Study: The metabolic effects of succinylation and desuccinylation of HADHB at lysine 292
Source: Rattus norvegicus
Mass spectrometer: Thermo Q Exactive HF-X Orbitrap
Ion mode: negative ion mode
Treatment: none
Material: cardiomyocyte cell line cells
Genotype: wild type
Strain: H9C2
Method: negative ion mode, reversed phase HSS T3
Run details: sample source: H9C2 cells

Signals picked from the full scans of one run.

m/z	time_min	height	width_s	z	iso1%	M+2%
191.055	5.68	5.3e5	13	-	-	-
197.909	5.68	4.9e5	3	-	-	-
116.042	5.68	4.7e5	16	-	-	-
498.289	5.69	6.4e6	14	1	31	-
185.154	5.69	2.8e6	6	-	-	-
167.107	5.69	1.2e6	5	-	-	-
348.276	5.69	8.3e5	8	-	-	-
194.045	5.69	6.7e5	6	-	-	-
495.256	5.69	4.5e5	14	-	-	-
187.133	5.71	4.4e6	4	-	-	-
232.134	5.71	1.9e6	4	-	-	-
225.148	5.71	1.5e6	12	-	-	-
569.270	5.71	9.1e5	45	-	-	-
311.186	5.71	8.3e5	9	-	-	-
501.280	5.71	8.0e5	30	-	-	-
151.025	5.71	6.1e5	22	-	-	-
778.564	5.71	6.1e5	10	-	-	-
620.288	5.71	5.2e5	8	-	-	-
211.035	5.72	7.0e6	4	-	-	-
351.034	5.72	5.5e6	4	1	25	44
224.028	5.72	3.6e6	4	-	-	-
225.025	5.72	1.8e6	4	-	-	-
304.212	5.72	1.5e6	12	1	30	-
281.140	5.72	1.4e6	4	-	-	-
377.256	5.72	1.4e6	4	-	-	-
283.155	5.72	7.8e5	9	-	-	-
445.187	5.72	5.0e5	5	-	-	-
88.987	5.72	5.0e5	8	-	-	-
283.244	5.72	5.0e5	7	-	-	-
482.314	5.72	4.9e5	24	-	-	-
108.901	5.72	4.6e5	19	-	-	-
180.102	5.73	1.7e6	4	-	-	-
161.060	5.73	1.2e6	5	-	-	-
167.053	5.73	7.3e5	12	-	-	-
309.134	5.74	6.4e6	5	1	17	-
177.092	5.74	4.2e6	5	1	12	-
87.044	5.74	3.4e6	5	-	-	-
207.138	5.74	1.7e6	7	-	-	-
235.134	5.74	1.3e6	13	-	-	-
227.030	5.74	1.1e6	4	-	-	-
285.170	5.74	9.2e5	10	-	-	-
744.552	5.74	7.0e5	21	-	-	-
843.592	5.74	5.7e5	10	-	-	-
153.091	5.76	3.6e6	5	-	-	-
301.120	5.76	2.4e6	10	1	22	-
214.153	5.76	7.2e5	6	-	-	-
283.191	5.76	5.5e5	20	-	-	-
331.142	5.76	5.2e5	11	-	-	-
265.144	5.77	3.8e6	8	-	-	-
269.121	5.77	2.2e6	5	-	-	-
329.233	5.77	1.7e6	17	1	28	-
201.956	5.77	1.5e6	41	-	-	-
286.201	5.77	1.4e6	5	-	-	-
142.050	5.77	1.2e6	77	-	-	-
259.137	5.77	1.0e6	4	-	-	-
226.180	5.77	6.7e5	13	-	-	-
251.096	5.77	6.0e5	6	-	-	-
747.571	5.77	5.3e5	20	-	-	-
280.168	5.77	5.0e5	12	-	-	-
133.049	5.77	4.8e5	6	-	-	-
193.086	5.78	5.8e6	4	1	11	-
153.128	5.78	5.0e6	4	-	-	-
227.128	5.78	2.8e6	13	-	-	-
179.107	5.78	1.7e6	4	-	-	-
209.108	5.78	8.2e5	7	-	-	-
281.085	5.78	7.5e5	5	-	-	-
262.157	5.78	7.2e5	8	-	-	-
94.980	5.78	7.1e5	52	-	-	-
688.546	5.78	5.0e5	16	-	-	-
189.113	5.79	1.1e6	4	-	-	-
764.542	5.79	8.7e5	21	-	-	-
581.365	5.79	7.4e5	25	-	-	-
269.176	5.79	6.8e5	9	-	-	-
866.594	5.79	5.8e5	7	-	-	-
108.044	5.79	5.1e5	23	-	-	-
163.039	5.81	1.3e6	5	-	-	-
84.008	5.81	9.9e5	22	-	-	-
201.149	5.81	9.3e5	5	-	-	-
857.519	5.81	8.4e5	13	-	-	-
116.937	5.81	7.1e5	19	-	-	-
759.562	5.81	6.5e5	6	-	-	-
136.098	5.82	5.0e5	11	-	-	-
527.300	5.82	4.7e5	14	-	-	-
258.152	5.83	6.8e6	10	1	18	-
687.547	5.83	1.1e6	18	-	-	-
793.576	5.83	1.1e6	11	-	-	-
508.342	5.83	8.5e5	29	-	-	-
497.271	5.83	7.8e5	27	-	-	-
799.536	5.83	6.8e5	7	-	-	-
253.217	5.83	6.6e5	17	-	-	-
452.277	5.83	6.5e5	35	-	-	-
365.266	5.83	6.4e5	20	-	-	-
461.682	5.83	5.3e5	11	-	-	-
264.134	5.83	5.3e5	6	-	-	-
302.533	5.83	5.1e5	12	-	-	-
239.128	5.84	3.2e6	8	-	-	-
195.138	5.84	2.4e6	7	-	-	-
286.210	5.84	1.8e6	9	-	-	-
118.931	5.84	9.7e5	18	-	-	-
474.689	5.84	6.9e5	11	-	-	-
620.288	5.84	6.8e5	5	-	-	-
545.269	5.84	6.7e5	22	-	-	-
310.282	5.84	6.5e5	21	-	-	-
282.251	5.84	5.7e5	15	-	-	-
110.024	5.84	5.3e5	4	-	-	-
134.942	5.84	5.1e5	7	-	-	-
197.154	5.86	4.5e6	4	-	-	-
274.201	5.86	2.7e6	5	-	-	-
580.359	5.86	2.1e6	33	-	-	-
207.102	5.86	2.0e6	6	-	-	-
255.105	5.86	1.2e6	17	-	-	-
135.894	5.86	8.5e5	29	-	-	-
739.539	5.86	6.9e5	25	-	-	-
726.543	5.86	5.3e5	8	-	-	-
571.287	5.87	3.7e6	57	-	-	-
327.217	5.87	2.0e6	7	-	-	-
508.268	5.87	1.8e6	48	-	-	-
255.160	5.87	1.5e6	5	-	-	-
840.576	5.87	1.3e6	14	-	-	-
789.606	5.87	1.2e6	13	-	-	-
342.246	5.87	1.1e6	32	-	-	-
276.159	5.88	4.5e6	3	-	-	-
790.558	5.88	4.3e6	17	-	-	-
436.284	5.88	3.5e6	64	-	-	-
816.576	5.88	2.8e6	13	1	43	-
792.570	5.88	2.4e6	14	-	-	-
520.267	5.88	2.2e6	78	-	-	-
148.043	5.88	1.2e6	7	-	-	-
313.079	5.89	7.0e6	4	-	-	-
217.087	5.89	5.5e6	5	-	-	-
149.009	5.89	5.3e6	4	-	-	-
243.052	5.89	4.7e6	4	-	-	-
165.040	5.89	4.5e6	5	-	-	-
276.036	5.89	4.3e6	5	-	-	-
242.039	5.89	3.4e6	4	-	-	-
321.062	5.89	2.7e6	5	-	-	-
723.515	5.89	1.8e6	11	-	-	-
237.058	5.91	3.5e6	4	-	-	-
227.021	5.91	2.7e6	5	-	-	-
177.037	5.91	2.6e6	3	-	-	-
844.607	5.91	2.2e6	19	-	-	-
236.970	5.91	1.8e6	60	-	-	-
583.379	5.91	1.7e6	14	-	-	-
199.169	5.91	1.6e6	35	-	-	-
89.020	5.91	1.5e6	17	-	-	-
104.034	5.91	1.2e6	8	-	-	-
804.584	5.91	9.9e5	9	-	-	-
329.091	5.92	1.7e6	5	-	-	-
219.102	5.93	3.6e6	3	-	-	-
155.865	5.93	2.1e6	52	-	-	-
791.562	5.93	2.0e6	17	-	-	-
751.547	5.94	1.1e6	19	-	-	-
120.037	5.96	2.8e6	239	-	-	-
469.262	5.97	3.3e6	7	-	-	-
862.596	5.97	2.4e6	4	-	-	-
462.299	5.97	2.0e6	49	-	-	-
96.965	5.97	1.7e6	8	-	-	-
598.310	5.97	1.7e6	5	-	-	-
474.299	5.98	6.8e6	4	1	36	-
859.599	5.98	6.1e6	4	1	80	-
91.516	5.98	5.2e6	3	-	-	-
102.829	5.98	5.1e6	5	-	-	-
511.227	5.98	5.0e6	3	-	-	-
501.335	5.98	4.5e6	5	-	-	-
407.279	5.98	4.3e6	4	-	-	-
91.736	5.98	4.3e6	4	-	-	-
311.185	5.98	4.0e6	4	-	-	-
205.901	5.98	3.8e6	3	-	-	-
91.628	5.98	3.4e6	3	-	-	-
529.242	5.98	3.2e6	5	-	-	-
223.133	5.98	3.2e6	7	-	-	-
103.076	5.98	3.1e6	5	-	-	-
187.133	5.98	2.8e6	7	-	-	-
206.152	5.98	2.6e6	3	-	-	-
408.283	5.98	2.2e6	4	-	-	-
191.019	5.98	2.1e6	8	-	-	-
446.275	5.98	2.0e6	5	-	-	-
119.029	5.98	1.9e6	10	-	-	-
103.080	5.98	1.7e6	7	-	-	-
392.120	5.98	1.4e6	5	-	-	-
143.034	5.98	1.4e6	19	-	-	-
111.819	5.98	1.4e6	4	-	-	-
88.003	5.98	1.3e6	20	-	-	-
114.933	5.99	5.5e6	96	-	-	-
325.201	5.99	4.4e6	4	-	-	-
99.925	5.99	3.1e6	16	-	-	-
531.261	5.99	2.0e6	6	-	-	-
522.331	5.99	1.5e6	11	-	-	-
99.008	5.99	1.2e6	25	-	-	-
89.027	6.01	1.7e6	10	-	-	-
350.109	6.01	1.6e6	8	-	-	-
493.310	6.02	6.5e6	7	1	38	-
249.113	6.02	6.3e6	4	-	-	-
112.051	6.02	5.3e6	303	-	-	-
133.065	6.02	4.0e6	4	-	-	-
118.926	6.02	4.0e6	69	-	-	-
497.272	6.02	1.8e6	5	-	-	-
193.086	6.02	1.5e6	14	-	-	-
307.111	6.02	1.4e6	8	-	-	-
105.018	6.02	1.3e6	44	-	-	-
